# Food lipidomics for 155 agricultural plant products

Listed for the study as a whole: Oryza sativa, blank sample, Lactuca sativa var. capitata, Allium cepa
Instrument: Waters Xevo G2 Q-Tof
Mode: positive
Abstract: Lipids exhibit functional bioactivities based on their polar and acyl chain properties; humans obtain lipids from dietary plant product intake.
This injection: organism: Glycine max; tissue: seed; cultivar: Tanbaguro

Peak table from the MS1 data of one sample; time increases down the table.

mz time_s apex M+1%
171.0998 865 7.4e2 -
181.1253 865 5.8e2 -
241.1443 865 9.5e2 -
267.1207 865 5.8e2 -
153.0901 866 7.8e2 -
155.0738 866 6.2e2 -
185.0794 866 7.7e2 -
232.1499 866 6.1e2 -
199.0926 866 5.9e2 -
274.1640 866 1.0e3 -
201.1127 866 9.6e2 -
103.9559 866 6.6e2 -
139.1091 866 6.4e2 -
183.1372 867 5.6e2 -
197.1219 867 8.8e2 -
199.1347 867 6.0e2 -
251.1901 867 5.4e2 -
283.1497 867 5.8e2 -
185.0827 867 5.5e2 -
229.1405 868 1.6e3 21
223.1344 868 7.2e2 -
187.0980 868 6.9e2 -
225.1461 868 5.8e2 -
269.1734 868 7.9e2 -
311.1772 868 7.7e2 -
153.0933 869 9.9e2 -
